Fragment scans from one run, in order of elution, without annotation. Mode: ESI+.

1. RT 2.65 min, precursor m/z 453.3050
193.188 [4%]
378.274 [100%]
379.299 [3%]
421.297 [14%]

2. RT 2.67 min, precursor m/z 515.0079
104.992 [32%]
186.996 [100%]
268.999 [48%]

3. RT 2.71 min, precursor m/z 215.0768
97.084 [6%]
101.087 [35%]
119.055 [100%]
123.102 [4%]
150.004 [10%]
156.084 [3%]
165.128 [4%]
172.197 [28%]
185.096 [3%]
187.158 [5%]
196.909 [15%]
198.232 [6%]

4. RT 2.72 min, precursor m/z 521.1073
104.992 [40%]
116.032 [5%]
133.086 [26%]
165.185 [5%]
185.223 [5%]
186.996 [100%]
215.077 [22%]
237.190 [6%]
268.999 [37%]
271.731 [5%]
283.701 [6%]
299.036 [19%]
384.143 [6%]
399.020 [6%]
425.509 [6%]
439.437 [5%]

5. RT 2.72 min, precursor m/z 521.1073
269.056 [4%]
350.956 [100%]
438.961 [6%]
461.001 [43%]
503.287 [10%]
504.261 [24%]

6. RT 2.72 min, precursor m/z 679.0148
104.992 [11%]
186.996 [48%]
268.999 [100%]

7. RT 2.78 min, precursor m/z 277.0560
88.056 [76%]
125.114 [17%]
129.136 [17%]
143.092 [7%]
172.200 [4%]
173.162 [13%]
185.051 [5%]
189.898 [7%]
194.158 [15%]
195.181 [9%]
199.119 [25%]
213.018 [9%]
219.163 [8%]
221.134 [22%]
233.165 [7%]
234.195 [18%]
235.141 [15%]
241.764 [5%]
244.991 [100%]
248.012 [7%]
259.242 [61%]
260.217 [20%]

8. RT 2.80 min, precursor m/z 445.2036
181.204 [4%]
191.040 [18%]
195.145 [6%]
253.142 [6%]
275.087 [46%]
282.065 [4%]
296.989 [19%]
311.162 [7%]
313.150 [9%]
341.395 [4%]
363.063 [100%]
371.207 [14%]
372.305 [10%]
385.191 [25%]
387.169 [9%]
389.128 [7%]
409.238 [8%]
413.225 [17%]
427.083 [18%]
428.261 [16%]
429.077 [35%]
437.122 [20%]

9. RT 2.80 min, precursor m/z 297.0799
215.077 [100%]
221.163 [27%]
222.166 [7%]

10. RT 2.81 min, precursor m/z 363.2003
95.998 [8%]
106.993 [9%]
108.089 [10%]
124.072 [8%]
127.902 [10%]
133.893 [10%]
134.892 [7%]
141.947 [9%]
163.112 [13%]
193.096 [17%]
199.102 [11%]
215.077 [57%]
288.304 [8%]
302.989 [9%]
327.203 [10%]
328.809 [9%]
332.127 [100%]
345.209 [10%]
350.136 [27%]

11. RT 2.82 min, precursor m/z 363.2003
193.091 [100%]
197.013 [2%]
215.211 [27%]
216.140 [3%]
221.004 [4%]
238.051 [3%]
243.200 [3%]
265.151 [2%]
267.309 [7%]
275.227 [4%]
280.945 [11%]
291.177 [6%]
297.147 [7%]
299.133 [7%]
303.325 [3%]
309.231 [6%]
319.222 [3%]
327.110 [11%]
332.229 [4%]
345.225 [20%]
346.292 [3%]
354.851 [4%]

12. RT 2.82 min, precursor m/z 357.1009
128.954 [12%]
164.921 [6%]
181.063 [5%]
193.095 [100%]
215.077 [20%]
221.121 [6%]
274.908 [7%]
275.090 [4%]
275.197 [7%]
299.037 [11%]
301.022 [9%]
312.099 [4%]
329.052 [6%]
353.240 [4%]

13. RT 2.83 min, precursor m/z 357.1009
193.124 [100%]
194.010 [2%]
209.133 [2%]
215.094 [3%]
249.155 [3%]
250.205 [3%]
255.254 [3%]
265.191 [6%]
269.047 [4%]
275.161 [7%]
283.250 [3%]
297.127 [21%]
299.087 [9%]
301.003 [7%]
311.268 [3%]
314.213 [4%]
324.301 [6%]
325.239 [15%]
339.217 [10%]
340.175 [3%]
348.967 [2%]

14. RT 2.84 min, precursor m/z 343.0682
123.085 [2%]
181.229 [3%]
197.148 [5%]
198.122 [5%]
211.060 [7%]
243.164 [3%]
253.196 [3%]
255.128 [12%]
261.172 [2%]
267.173 [2%]
268.253 [4%]
269.180 [2%]
277.071 [9%]
283.003 [7%]
285.243 [2%]
301.003 [3%]
307.298 [3%]
311.028 [100%]
325.091 [14%]
326.214 [3%]

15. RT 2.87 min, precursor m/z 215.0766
97.005 [1%]
215.077 [100%]

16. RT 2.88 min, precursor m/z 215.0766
89.111 [2%]
97.132 [7%]
113.033 [2%]
119.143 [46%]
125.144 [4%]
127.147 [4%]
133.125 [3%]
137.092 [4%]
145.025 [8%]
155.106 [14%]
156.072 [7%]
158.094 [5%]
159.055 [6%]
172.136 [100%]
183.116 [21%]
196.194 [10%]
197.132 [43%]
198.085 [17%]
200.130 [2%]

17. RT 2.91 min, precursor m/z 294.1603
136.103 [10%]
136.997 [4%]
170.112 [14%]
184.130 [6%]
212.144 [53%]
232.182 [6%]
250.247 [11%]
264.264 [3%]
266.165 [3%]
275.007 [6%]
276.181 [100%]
277.116 [9%]

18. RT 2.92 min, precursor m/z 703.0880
350.896 [67%]
382.940 [100%]
643.026 [4%]
645.194 [3%]
685.279 [2%]

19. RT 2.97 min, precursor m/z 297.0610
109.043 [9%]
128.057 [32%]
137.097 [7%]
146.094 [11%]
175.186 [8%]
181.863 [8%]
191.010 [7%]
195.102 [7%]
217.119 [7%]
221.269 [6%]
222.155 [8%]
227.135 [11%]
233.149 [6%]
237.134 [15%]
251.185 [17%]
254.240 [14%]
255.096 [8%]
261.105 [7%]
265.155 [25%]
269.222 [18%]
279.246 [100%]
280.102 [16%]

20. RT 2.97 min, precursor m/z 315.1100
119.924 [22%]
123.097 [20%]
180.059 [19%]
207.959 [21%]
223.242 [20%]
226.181 [43%]
233.092 [99%]
255.113 [50%]
255.159 [25%]
269.193 [24%]
269.297 [100%]
283.107 [61%]
297.184 [30%]

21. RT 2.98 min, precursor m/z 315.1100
133.149 [8%]
183.177 [9%]
186.985 [16%]
216.143 [23%]
217.119 [13%]
226.218 [14%]
227.106 [6%]
233.063 [18%]
244.277 [8%]
245.242 [9%]
254.117 [9%]
255.214 [23%]
260.212 [7%]
269.165 [29%]
273.091 [12%]
279.162 [14%]
282.173 [7%]
283.111 [28%]
287.130 [7%]
296.084 [6%]
297.207 [100%]
298.197 [15%]

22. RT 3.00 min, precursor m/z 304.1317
144.981 [7%]
165.090 [4%]
205.835 [6%]
214.152 [38%]
217.237 [4%]
227.145 [4%]
243.005 [14%]
244.048 [13%]
245.016 [6%]
246.062 [7%]
247.214 [6%]
257.292 [14%]
258.143 [7%]
261.208 [13%]
268.135 [6%]
270.108 [6%]
271.175 [14%]
272.245 [31%]
276.157 [22%]
285.161 [41%]
286.227 [100%]
287.176 [29%]

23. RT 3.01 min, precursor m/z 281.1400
163.095 [4%]
164.101 [3%]
173.079 [2%]
188.090 [7%]
189.096 [7%]
205.105 [18%]
206.111 [20%]
220.116 [45%]
221.122 [100%]
248.111 [5%]
249.117 [12%]
281.143 [5%]

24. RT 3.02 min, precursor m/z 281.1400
204.135 [3%]
205.106 [18%]
206.103 [16%]
220.103 [10%]
221.102 [18%]
248.107 [50%]
249.064 [100%]
263.111 [5%]

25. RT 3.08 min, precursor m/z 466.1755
337.024 [21%]
393.087 [100%]
449.149 [10%]

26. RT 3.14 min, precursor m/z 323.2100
253.069 [7%]
267.027 [5%]
277.011 [74%]
290.121 [2%]
305.006 [100%]
306.009 [3%]

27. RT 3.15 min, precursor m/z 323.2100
253.083 [9%]
263.121 [4%]
277.094 [3%]
287.294 [5%]
291.061 [12%]
305.042 [100%]
305.894 [17%]

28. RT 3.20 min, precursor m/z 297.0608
163.064 [3%]
171.043 [6%]
182.955 [5%]
195.167 [4%]
209.125 [7%]
222.110 [6%]
227.201 [4%]
228.970 [4%]
237.276 [13%]
239.174 [5%]
247.292 [3%]
251.287 [6%]
253.174 [7%]
254.210 [8%]
255.157 [6%]
261.136 [14%]
262.045 [4%]
265.222 [17%]
269.257 [6%]
278.170 [9%]
279.247 [100%]
280.213 [14%]

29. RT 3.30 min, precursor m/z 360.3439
94.058 [36%]
117.158 [46%]
128.953 [47%]
140.125 [43%]
161.138 [44%]
275.212 [75%]
300.834 [100%]
312.226 [47%]
328.112 [71%]
342.224 [54%]

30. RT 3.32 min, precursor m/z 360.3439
181.146 [7%]
193.168 [6%]
213.128 [6%]
246.979 [9%]
275.146 [7%]
283.181 [10%]
287.863 [9%]
299.898 [28%]
300.963 [40%]
302.365 [100%]
303.208 [18%]
305.073 [11%]
307.251 [6%]
317.096 [9%]
319.364 [9%]
324.190 [7%]
325.137 [24%]
328.169 [40%]
329.230 [15%]
330.208 [6%]
342.214 [58%]
343.212 [84%]

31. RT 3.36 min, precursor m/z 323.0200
267.027 [5%]
276.018 [12%]
277.011 [70%]
304.012 [17%]
305.006 [98%]
323.017 [100%]

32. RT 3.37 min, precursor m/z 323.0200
263.080 [2%]
277.115 [2%]
287.118 [3%]
304.082 [21%]
305.024 [100%]
306.154 [2%]

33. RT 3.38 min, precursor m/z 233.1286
58.066 [16%]
109.122 [4%]
144.149 [5%]
145.189 [3%]
148.130 [100%]
151.172 [3%]
159.186 [2%]
162.100 [3%]
163.184 [2%]
173.167 [9%]
174.203 [3%]
175.156 [4%]
177.141 [7%]
187.168 [4%]
189.227 [10%]
191.087 [3%]
197.208 [4%]
205.119 [25%]
215.236 [27%]
233.131 [35%]

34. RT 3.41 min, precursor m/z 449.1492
260.993 [14%]
269.131 [2%]
337.024 [58%]
393.087 [100%]
449.148 [16%]

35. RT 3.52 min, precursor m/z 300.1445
132.140 [9%]
160.165 [14%]
197.132 [8%]
210.118 [10%]
226.049 [12%]
230.074 [10%]
240.055 [22%]
241.142 [37%]
242.216 [8%]
243.131 [11%]
253.247 [9%]
254.223 [11%]
255.118 [8%]
257.267 [21%]
258.117 [31%]
258.946 [19%]
264.249 [42%]
265.313 [16%]
268.277 [26%]
272.159 [17%]
282.274 [100%]
283.265 [100%]

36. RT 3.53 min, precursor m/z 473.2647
107.079 [3%]
121.066 [7%]
133.086 [20%]
156.016 [3%]
188.207 [3%]
197.855 [2%]
221.137 [3%]
231.213 [3%]
247.207 [3%]
269.000 [2%]
310.743 [3%]
329.383 [3%]
357.148 [20%]
371.162 [5%]
393.132 [5%]
409.175 [100%]
413.129 [15%]
414.136 [4%]
417.086 [7%]
431.147 [3%]

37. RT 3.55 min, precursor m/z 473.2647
315.295 [8%]
357.192 [9%]
383.304 [17%]
385.323 [8%]
397.431 [9%]
409.198 [22%]
410.195 [8%]
413.148 [54%]
414.116 [17%]
415.210 [26%]
417.425 [10%]
425.412 [40%]
428.882 [22%]
429.778 [15%]
430.830 [15%]
437.283 [13%]
441.281 [13%]
455.328 [100%]
456.357 [27%]
462.269 [10%]
464.381 [51%]
467.452 [88%]

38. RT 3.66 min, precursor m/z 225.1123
54.959 [61%]
79.092 [5%]
81.084 [100%]
97.067 [15%]
99.063 [27%]
107.101 [7%]
109.121 [11%]
111.045 [5%]
125.093 [12%]
135.127 [5%]
153.023 [95%]
165.183 [2%]
207.135 [18%]

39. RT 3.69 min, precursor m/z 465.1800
331.116 [4%]
377.024 [3%]
387.161 [67%]
409.047 [45%]
433.092 [100%]
433.803 [3%]

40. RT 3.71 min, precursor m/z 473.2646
353.146 [7%]
383.362 [6%]
391.130 [6%]
397.193 [6%]
408.419 [6%]
409.188 [14%]
413.060 [48%]
414.186 [9%]
415.130 [15%]
425.367 [44%]
427.313 [9%]
429.130 [9%]
430.429 [6%]
437.171 [11%]
438.181 [6%]
441.301 [10%]
454.414 [10%]
455.246 [30%]
456.012 [8%]
461.694 [7%]
464.687 [12%]
467.372 [100%]

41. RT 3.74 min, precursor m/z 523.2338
224.103 [2%]
238.238 [2%]
239.236 [5%]
379.235 [3%]
403.228 [2%]
425.213 [3%]
443.359 [5%]
458.844 [10%]
463.072 [21%]
464.165 [5%]
465.127 [100%]
479.205 [3%]
481.187 [4%]
485.141 [2%]
487.146 [5%]
491.265 [5%]
497.016 [3%]
505.204 [15%]
506.213 [9%]
514.132 [7%]
514.771 [4%]
516.742 [3%]

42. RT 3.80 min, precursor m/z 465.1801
331.148 [4%]
377.062 [2%]
387.200 [63%]
409.144 [33%]
433.152 [100%]
433.773 [3%]

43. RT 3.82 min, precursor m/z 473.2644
315.225 [8%]
330.743 [5%]
352.685 [5%]
357.272 [5%]
360.179 [5%]
361.125 [5%]
371.439 [4%]
397.388 [5%]
409.277 [13%]
413.117 [22%]
414.267 [8%]
415.179 [12%]
417.026 [4%]
419.425 [6%]
425.397 [70%]
427.312 [9%]
437.343 [9%]
441.294 [10%]
455.106 [30%]
456.120 [10%]
461.935 [6%]
467.413 [100%]

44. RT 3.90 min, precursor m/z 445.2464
271.184 [14%]
333.128 [2%]
385.016 [7%]
387.298 [3%]
399.306 [6%]
404.248 [3%]
409.246 [3%]
413.319 [4%]
427.221 [58%]
428.287 [100%]
429.091 [22%]
436.740 [4%]

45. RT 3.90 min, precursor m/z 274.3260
134.134 [100%]
256.316 [19%]
274.326 [21%]

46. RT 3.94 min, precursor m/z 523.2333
239.221 [3%]
318.991 [2%]
385.392 [2%]
393.005 [2%]
397.485 [2%]
435.523 [2%]
458.930 [3%]
463.184 [11%]
465.101 [100%]
467.128 [2%]
470.709 [2%]
479.002 [4%]
480.339 [3%]
481.209 [3%]
487.110 [9%]
491.199 [2%]
492.955 [3%]
500.170 [2%]
504.616 [3%]
505.287 [8%]
506.249 [6%]
514.779 [20%]

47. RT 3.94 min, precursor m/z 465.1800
331.125 [4%]
377.108 [3%]
387.195 [64%]
408.348 [2%]
409.124 [35%]
433.143 [100%]
433.785 [2%]

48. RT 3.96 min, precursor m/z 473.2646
127.081 [3%]
275.165 [3%]
315.299 [2%]
329.099 [2%]
409.222 [4%]
413.234 [19%]
414.135 [6%]
415.246 [8%]
417.128 [4%]
419.419 [4%]
425.400 [39%]
426.047 [3%]
427.375 [3%]
437.365 [2%]
443.377 [3%]
453.168 [2%]
455.085 [13%]
456.258 [3%]
461.742 [9%]
464.781 [4%]
466.821 [3%]
467.427 [100%]

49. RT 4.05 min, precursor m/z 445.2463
385.179 [5%]
387.237 [3%]
427.262 [37%]
428.302 [100%]
429.211 [11%]

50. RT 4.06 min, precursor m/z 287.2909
104.098 [10%]
128.072 [12%]
147.080 [100%]
269.237 [8%]

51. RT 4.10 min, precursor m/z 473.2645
99.901 [34%]
119.086 [49%]
133.086 [100%]
152.803 [33%]
165.091 [48%]
179.025 [36%]
191.849 [30%]
200.024 [40%]
219.183 [45%]
247.202 [43%]
409.180 [87%]

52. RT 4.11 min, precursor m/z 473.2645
275.314 [7%]
291.922 [3%]
300.310 [4%]
329.149 [6%]
360.120 [6%]
361.236 [4%]
409.082 [3%]
413.042 [4%]
414.206 [5%]
415.280 [6%]
417.274 [7%]
422.150 [4%]
425.457 [76%]
426.109 [4%]
427.405 [5%]
454.371 [4%]
455.290 [7%]
456.336 [4%]
461.216 [9%]
462.019 [13%]
464.878 [5%]
467.442 [100%]

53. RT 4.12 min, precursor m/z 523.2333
91.049 [48%]
113.955 [39%]
387.191 [61%]
433.155 [100%]
440.121 [44%]
465.183 [100%]

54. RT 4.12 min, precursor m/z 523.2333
448.545 [4%]
463.254 [12%]
465.210 [100%]
484.769 [2%]
487.195 [3%]
505.337 [4%]
506.242 [10%]
517.025 [4%]

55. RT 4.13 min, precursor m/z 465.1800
331.104 [4%]
377.069 [2%]
387.127 [63%]
409.037 [42%]
433.095 [100%]
433.861 [2%]

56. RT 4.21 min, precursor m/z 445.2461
254.273 [3%]
257.003 [4%]
287.120 [3%]
315.114 [4%]
328.836 [2%]
373.078 [4%]
385.028 [8%]
387.119 [6%]
389.081 [2%]
396.802 [2%]
409.096 [3%]
415.673 [2%]
422.337 [2%]
427.222 [49%]
428.297 [100%]
429.136 [29%]
436.940 [4%]

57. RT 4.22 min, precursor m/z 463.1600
275.009 [14%]
351.040 [20%]
407.103 [100%]
463.165 [31%]

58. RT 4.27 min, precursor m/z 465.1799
331.106 [4%]
377.049 [3%]
387.164 [62%]
409.074 [49%]
433.112 [100%]

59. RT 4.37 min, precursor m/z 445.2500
171.219 [11%]
251.242 [12%]
257.039 [7%]
274.976 [14%]
317.690 [8%]
340.076 [6%]
340.999 [6%]
355.188 [9%]
360.446 [6%]
373.228 [46%]
385.187 [15%]
387.292 [12%]
389.181 [8%]
400.955 [11%]
403.449 [10%]
409.254 [10%]
417.426 [8%]
426.489 [8%]
427.212 [42%]
428.263 [14%]
429.014 [100%]
436.724 [10%]

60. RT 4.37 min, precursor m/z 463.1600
275.008 [10%]
351.040 [18%]
407.102 [100%]
463.165 [28%]

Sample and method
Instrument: LTQ Velos ETD
Study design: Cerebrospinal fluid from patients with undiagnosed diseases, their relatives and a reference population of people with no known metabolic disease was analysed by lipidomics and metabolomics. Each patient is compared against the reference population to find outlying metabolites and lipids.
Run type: pooled QC
Method: LC-MS/MS lipidomics, positive mode
Data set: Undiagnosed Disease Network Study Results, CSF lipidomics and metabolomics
